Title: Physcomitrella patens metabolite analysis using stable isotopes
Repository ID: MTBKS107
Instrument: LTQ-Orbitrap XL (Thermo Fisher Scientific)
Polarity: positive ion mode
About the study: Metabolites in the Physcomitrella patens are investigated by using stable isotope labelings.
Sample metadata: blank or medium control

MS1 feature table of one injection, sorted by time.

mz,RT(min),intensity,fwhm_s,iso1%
245.222,30.06,1.4e4,20,-
347.226,30.06,1.0e4,89,-
402.212,30.06,4.8e3,278,-
484.312,30.06,4.8e3,244,-
407.247,30.06,4.5e3,355,-
566.317,30.06,4.0e3,274,-
314.233,30.06,3.3e3,64,-
466.265,30.10,4.9e3,606,-
564.374,30.10,3.6e3,76,-
422.330,30.10,3.3e3,177,-
498.291,30.10,3.3e3,48,-
554.317,30.10,3.0e3,33,-
390.212,30.15,1.1e4,163,-
420.296,30.15,6.3e3,765,-
423.278,30.15,4.2e3,149,-
304.248,30.15,4.2e3,33,-
414.249,30.15,4.1e3,31,-
435.278,30.15,3.8e3,140,-
468.299,30.15,3.7e3,28,-
560.343,30.15,3.6e3,56,-
564.302,30.15,3.4e3,43,-
467.305,30.15,3.2e3,30,-
188.634,30.15,3.2e3,292,-
492.390,30.15,3.2e3,20,-
458.274,30.15,2.9e3,38,-
346.259,30.19,1.1e4,567,-
110.008,30.19,4.1e3,41,-
184.933,30.19,3.8e3,104,-
204.967,30.19,3.8e3,107,-
332.170,30.19,3.6e3,28,-
477.289,30.19,3.4e3,23,-
253.180,30.19,3.2e3,38,-
169.977,30.19,3.0e3,43,-
578.078,30.23,4.0e3,18,-
197.154,30.23,3.8e3,122,-
369.209,30.23,3.8e3,125,-
594.385,30.27,3.8e3,130,-
433.299,30.27,2.9e3,15,-
184.961,30.32,3.2e3,33,-
130.522,30.32,3.0e3,26,-
293.196,30.36,9.3e3,28,-
183.988,30.36,4.0e3,21,-
313.165,30.36,3.7e3,18,-
151.096,30.36,3.7e3,51,-
283.225,30.36,3.2e3,23,-
534.364,30.36,3.2e3,21,-
387.220,30.36,2.9e3,38,-
310.222,30.40,4.5e3,33,-
590.353,30.40,4.4e3,33,-
428.382,30.40,3.0e3,56,-
389.273,30.44,3.4e3,71,-
520.276,30.44,3.1e3,21,-
419.218,30.53,9.1e3,10,-
287.185,30.53,3.9e3,79,-
223.067,30.61,9.5e3,18,-
450.306,30.66,1.3e4,828,-
304.248,30.66,3.1e3,36,-
183.988,30.70,4.2e3,77,-
373.278,30.70,3.1e3,43,-
324.202,30.70,3.1e3,38,-
307.194,30.70,3.0e3,20,-
284.186,30.74,8.8e3,67,-
311.185,30.79,3.6e3,28,-
327.180,30.79,3.2e3,77,-
396.259,30.79,3.2e3,41,-
356.207,30.79,2.9e3,28,-
183.138,30.79,2.9e3,38,-
361.241,30.83,4.9e3,250,-
225.043,30.83,4.0e3,79,-
303.200,30.83,3.7e3,59,-
153.127,30.83,3.5e3,28,-
300.217,30.87,9.1e3,118,-
334.259,30.87,5.7e3,245,-
468.280,30.87,3.6e3,21,-
260.149,30.87,3.0e3,51,-
592.333,30.91,4.0e3,136,-
377.272,30.91,2.9e3,33,-
217.162,30.96,3.8e3,54,-
538.359,30.96,3.6e3,67,-
248.059,31.00,3.1e3,26,-
223.068,31.04,5.9e3,38,-
110.008,31.04,3.3e3,26,-
269.211,31.08,4.0e3,77,-
516.280,31.13,3.7e3,18,-
107.070,31.13,3.5e3,59,-
328.248,31.13,3.4e3,74,-
580.333,31.13,3.3e3,44,-
232.170,31.13,3.0e3,41,-
307.193,31.17,3.2e3,23,-
451.310,31.17,3.1e3,79,-
264.253,31.21,8.0e3,13,-
201.185,31.21,6.7e3,10,-
184.961,31.21,3.8e3,108,-
289.237,31.21,3.3e3,51,-
416.301,31.21,3.2e3,31,-
223.069,31.21,3.2e3,21,-
127.112,31.26,1.0e4,15,-
109.101,31.26,6.2e3,20,-
198.390,31.26,5.6e3,141,-
304.248,31.26,3.9e3,62,-
348.274,31.26,3.6e3,56,-
295.267,31.26,3.6e3,38,-
610.380,31.26,3.0e3,136,-
472.291,31.26,3.0e3,31,-
188.638,31.26,3.0e3,169,-
188.611,31.26,3.0e3,54,-
578.026,31.26,3.0e3,20,-
217.162,31.30,4.1e3,49,-
463.273,31.30,3.7e3,18,-
319.194,31.34,3.6e3,41,-
188.110,31.38,3.1e3,77,-
578.069,31.43,3.8e3,33,-
199.096,31.43,3.1e3,43,-
313.237,31.47,3.3e3,59,-
380.264,31.47,3.1e3,56,-
244.154,31.55,3.5e3,36,-
207.029,31.60,3.9e3,20,-
507.336,31.60,3.1e3,33,-
187.096,31.60,3.0e3,28,-
328.248,31.60,3.0e3,31,-
286.165,31.64,3.6e3,77,-
484.312,31.64,3.5e3,64,-
273.258,31.64,3.4e3,28,-
312.013,31.64,2.9e3,46,-
223.059,31.68,3.8e3,18,-
546.364,31.68,3.1e3,67,-
313.165,31.72,3.3e3,49,-
566.354,31.77,3.8e3,39,-
342.300,31.77,3.8e3,203,-
535.331,31.85,3.3e3,23,-
273.133,31.85,2.9e3,28,-
227.164,31.90,3.2e3,87,-
384.238,31.90,3.1e3,56,-
538.359,31.90,2.9e3,10,-
286.201,31.94,1.3e4,95,18
394.280,31.94,6.2e3,159,-
568.333,31.94,3.9e3,51,-
451.310,31.94,3.7e3,57,-
169.122,31.94,3.5e3,149,-
274.159,31.94,3.4e3,49,-
292.176,31.94,3.2e3,15,-
373.278,31.94,3.1e3,13,-
342.191,31.98,3.7e3,85,-
190.979,31.98,3.5e3,118,-
331.231,31.98,3.1e3,13,-
173.117,31.98,3.0e3,62,-
188.110,32.02,3.9e3,33,-
463.273,32.02,3.6e3,82,-
256.191,32.07,3.2e3,23,-
144.138,32.11,5.5e3,13,-
442.338,32.11,4.1e3,33,-
372.202,32.15,3.2e3,33,-
262.201,32.15,2.9e3,31,-
502.338,32.20,3.4e3,33,-
296.243,32.20,2.9e3,36,-
389.273,32.24,3.7e3,95,-
385.222,32.24,3.3e3,41,-
578.390,32.24,3.1e3,21,-
127.075,32.24,2.9e3,20,-
273.133,32.32,4.1e3,49,-
382.280,32.32,3.5e3,20,-
432.223,32.32,3.3e3,92,-
217.162,32.41,3.5e3,18,-
673.480,32.41,3.4e3,67,-
356.243,32.41,3.2e3,67,-
251.164,32.41,3.1e3,62,-
151.096,32.41,3.1e3,41,-
105.091,32.45,8.7e3,13,-
143.143,32.45,5.9e3,15,-
435.278,32.50,3.9e3,211,-
317.215,32.50,3.7e3,116,-
437.258,32.50,3.4e3,13,-
169.977,32.54,3.5e3,141,-
345.191,32.54,3.2e3,67,-
328.248,32.58,3.6e3,36,-
580.333,32.58,3.6e3,64,-
464.130,32.58,3.3e3,33,-
231.159,32.58,3.0e3,21,-
280.248,32.62,5.4e3,44,-
428.382,32.62,2.9e3,51,-
319.194,32.67,3.7e3,49,-
259.154,32.67,3.2e3,26,-
344.243,32.71,1.2e4,93,28
292.264,32.75,8.1e3,10,-
359.206,32.75,6.8e3,49,-
301.165,32.79,1.1e4,147,-
149.045,32.79,5.2e3,41,-
636.395,32.79,3.5e3,44,-
546.291,32.79,3.1e3,51,-
554.317,32.79,3.0e3,39,-
273.170,32.84,1.1e4,265,-
289.165,32.84,7.8e3,33,-
259.238,32.88,1.1e4,21,-
198.391,32.88,5.3e3,39,-
199.096,32.88,3.2e3,74,-
465.128,32.88,3.0e3,36,-
299.149,32.92,3.9e3,247,-
225.112,32.92,3.4e3,192,-
303.180,32.92,3.0e3,26,-
243.159,32.97,7.5e3,57,-
